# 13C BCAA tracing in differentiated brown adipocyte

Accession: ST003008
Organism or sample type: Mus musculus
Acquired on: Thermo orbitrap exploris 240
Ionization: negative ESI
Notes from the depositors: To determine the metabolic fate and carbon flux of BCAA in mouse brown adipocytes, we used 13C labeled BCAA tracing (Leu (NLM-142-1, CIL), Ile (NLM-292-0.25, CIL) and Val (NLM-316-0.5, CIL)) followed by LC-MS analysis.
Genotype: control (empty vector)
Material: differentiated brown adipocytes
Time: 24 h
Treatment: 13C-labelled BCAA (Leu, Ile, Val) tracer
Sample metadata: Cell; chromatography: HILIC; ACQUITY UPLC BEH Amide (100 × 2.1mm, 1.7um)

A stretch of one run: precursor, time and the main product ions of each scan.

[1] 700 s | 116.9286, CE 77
99.9258=31|100.9259=1|116.9287=100

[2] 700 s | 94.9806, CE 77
59.9673=2|75.9623=2|76.9701=100|94.9806=68

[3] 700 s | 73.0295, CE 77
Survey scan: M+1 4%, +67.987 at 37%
44.9982=2|73.0295=100

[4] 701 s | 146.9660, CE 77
45.9934=3|61.9884=100|146.9660=2

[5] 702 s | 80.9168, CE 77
42.2156=1|42.2579=1|50.8443=1|61.1179=1|80.9168=100

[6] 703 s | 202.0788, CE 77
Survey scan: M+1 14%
47.0717=31|48.0356=22|100.9261=44|117.9287=100|119.1345=23
137.9406=73|159.0100=41|160.0391=29

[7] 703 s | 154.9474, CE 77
48.9779=1|53.9984=1|59.0139=89|76.9701=23|85.0044=1
94.9806=3|154.9475=100

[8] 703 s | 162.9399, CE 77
43.9176=1|45.9935=2|56.9959=2|61.9884=100|74.9908=2
84.8856=1|116.9212=6|118.9927=32|119.0503=2|135.9455=3

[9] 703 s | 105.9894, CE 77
55.0101=3|59.9965=100|105.9895=27

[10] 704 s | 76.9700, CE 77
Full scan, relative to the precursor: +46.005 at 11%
59.9673=5|76.9701=100

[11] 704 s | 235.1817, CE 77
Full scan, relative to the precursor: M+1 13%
51.9906=2|61.9883=3|76.9700=14|94.9804=3|99.9255=2
121.0408=29|154.9469=3|156.9442=5|156.9520=2|178.9841=3
179.1190=5|192.9030=8|216.9097=11|216.9224=4|216.9391=3
235.1816=100

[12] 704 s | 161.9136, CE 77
61.9884=20|73.9543=2|99.9259=24|115.9208=100|118.9929=3
134.0476=4|135.0476=2|161.9135=24

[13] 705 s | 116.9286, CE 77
99.9258=30|100.9260=1|116.9286=100

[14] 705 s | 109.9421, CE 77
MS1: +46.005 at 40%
41.9985=5|44.9501=2|74.0413=2|109.9421=100

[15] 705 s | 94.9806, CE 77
59.9673=2|75.9622=3|76.9701=100|94.9806=71

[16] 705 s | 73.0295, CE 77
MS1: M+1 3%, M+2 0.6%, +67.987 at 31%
44.9982=2|73.0295=100

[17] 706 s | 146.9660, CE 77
45.9935=4|61.9884=100|146.9661=1

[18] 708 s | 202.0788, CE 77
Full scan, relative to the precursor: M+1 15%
45.9991=17|55.0177=18|61.9884=21|76.9036=18|100.9260=30
117.9288=100|121.0299=18|137.9407=53|159.0100=33

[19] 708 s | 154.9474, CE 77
59.0139=81|76.9701=22|85.0044=2|90.8752=1|94.9806=2
100.9776=1|136.9369=1|154.9475=100

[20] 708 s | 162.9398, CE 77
45.9935=4|56.9071=2|61.9884=100|100.9264=2|113.0394=1
116.9212=5|118.9927=36|135.9454=3

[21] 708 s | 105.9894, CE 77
59.9965=100|74.0845=3|87.9808=3|105.9895=27

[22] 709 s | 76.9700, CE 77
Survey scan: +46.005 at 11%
59.9673=6|76.9701=100

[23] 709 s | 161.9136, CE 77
47.0358=2|61.9884=19|73.9278=2|99.9259=28|115.9208=100
134.0473=8|161.9136=23

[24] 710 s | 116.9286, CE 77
99.9258=31|100.9259=1|116.9286=100

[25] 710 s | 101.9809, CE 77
42.5514=4|43.4031=4|53.5189=4|61.9884=100|71.1861=4
81.8189=4

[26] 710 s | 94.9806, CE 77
59.9673=2|75.9623=3|76.9701=100|94.9806=70

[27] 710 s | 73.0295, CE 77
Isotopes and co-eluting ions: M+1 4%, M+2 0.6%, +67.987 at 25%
44.9982=1|73.0295=100

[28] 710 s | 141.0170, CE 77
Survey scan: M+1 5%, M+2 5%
41.9986=2|59.0139=100|61.9885=3|79.9575=2|110.9401=7
111.9380=2|115.9344=1|122.9761=2|141.0173=1

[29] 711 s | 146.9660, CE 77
45.9935=3|61.9884=100|146.9660=2

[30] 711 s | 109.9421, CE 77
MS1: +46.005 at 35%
40.9401=2|41.9985=9|109.9421=100

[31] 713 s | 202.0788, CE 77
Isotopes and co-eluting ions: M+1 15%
66.0099=33|69.9389=26|82.9239=22|117.9288=100|137.9409=65
159.0101=38

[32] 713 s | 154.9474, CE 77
55.9281=1|59.0139=77|76.9701=21|85.0043=2|94.9807=2
152.8392=1|154.9475=100

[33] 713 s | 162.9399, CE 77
45.9935=3|51.0283=1|54.9885=1|61.9884=100|68.0255=2
74.9909=2|83.9975=1|90.9534=1|100.9263=2|116.9209=9
118.9927=31|119.0506=2|135.9455=2

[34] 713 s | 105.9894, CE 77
45.9936=4|59.9966=100|105.9896=21

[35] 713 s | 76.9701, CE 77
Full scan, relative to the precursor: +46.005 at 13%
59.9673=5|76.9701=100

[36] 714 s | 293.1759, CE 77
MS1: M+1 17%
61.9884=4|63.0549=2|71.0140=6|85.0707=2|96.9604=9
126.9053=7|154.9477=5|176.9295=4|192.1159=5|207.1387=4
214.9141=15|220.1469=58|221.1548=100|232.9250=7|235.1336=2
236.1055=83|274.8810=61|275.8812=6|293.1779=12

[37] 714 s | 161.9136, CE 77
61.9883=18|97.8887=3|99.9259=24|115.9208=100|134.0472=5
161.9135=18

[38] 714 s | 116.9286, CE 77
99.9258=30|100.9259=1|116.9286=100

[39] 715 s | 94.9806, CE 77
59.9674=1|75.9623=2|76.9701=100|94.9806=68

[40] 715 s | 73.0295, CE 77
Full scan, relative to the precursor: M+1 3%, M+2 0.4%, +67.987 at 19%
44.9982=1|73.0295=100

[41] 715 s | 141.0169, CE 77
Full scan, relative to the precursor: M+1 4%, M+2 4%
41.9985=2|59.0138=100|61.9884=4|79.9574=2|87.0656=1
110.9398=5|111.9378=1|115.9350=1|122.9759=2|141.0175=1

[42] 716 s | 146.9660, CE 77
45.9935=3|61.9884=100|146.9660=2

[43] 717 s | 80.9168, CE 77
55.0584=1|75.9661=2|80.9169=100

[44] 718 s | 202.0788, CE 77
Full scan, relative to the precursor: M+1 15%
66.0098=34|96.1158=24|100.9261=32|117.9289=100|137.9407=88
159.0096=44

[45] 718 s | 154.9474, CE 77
59.0139=76|72.0469=1|76.9701=22|85.0044=2|94.9806=2
145.8864=1|154.9475=100

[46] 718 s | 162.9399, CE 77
45.9935=3|56.9692=1|56.9959=2|61.9883=100|68.0256=1
74.9555=1|100.9261=2|106.0642=1|111.8413=1|116.9211=7
118.9927=32|119.0503=2|135.9453=2

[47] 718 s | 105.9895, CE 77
45.9935=4|49.9208=3|59.9965=100|105.9895=30

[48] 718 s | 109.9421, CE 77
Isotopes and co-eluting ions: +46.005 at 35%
41.9985=7|48.0725=2|74.1004=3|109.9421=100

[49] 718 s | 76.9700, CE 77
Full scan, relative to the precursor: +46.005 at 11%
59.9673=5|76.9701=100

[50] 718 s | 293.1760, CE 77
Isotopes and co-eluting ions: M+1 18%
71.0140=8|76.9258=2|76.9702=3|79.9576=5|96.9601=9
114.9546=3|126.9054=8|154.9475=5|176.9295=6|192.1160=5
194.9399=3|196.9041=3|207.1396=4|214.9143=14|220.1470=63
221.1548=100|221.1752=2|232.9246=9|235.1340=5|236.1055=81
274.8812=68|275.8800=10

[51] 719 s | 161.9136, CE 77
61.9884=18|72.0997=2|99.9259=26|115.9208=100|134.0476=5
161.9138=21

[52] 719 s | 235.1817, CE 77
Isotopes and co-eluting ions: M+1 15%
61.9885=3|76.9700=18|81.0853=2|86.8799=2|94.9806=2
116.9287=3|121.0408=26|154.9476=4|156.9440=7|177.0928=2
178.9838=2|179.1190=6|192.9031=7|216.9108=16|216.9221=4
216.9389=3|235.1817=100

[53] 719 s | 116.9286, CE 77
99.9258=28|100.9260=1|116.9286=100

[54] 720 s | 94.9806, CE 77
59.9673=2|75.9622=3|76.9701=100|94.9806=70

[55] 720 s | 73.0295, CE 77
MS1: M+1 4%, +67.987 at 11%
44.9982=1|73.0295=100

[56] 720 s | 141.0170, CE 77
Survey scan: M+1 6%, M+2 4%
43.0324=6|59.0138=100|63.0202=6|101.0278=6
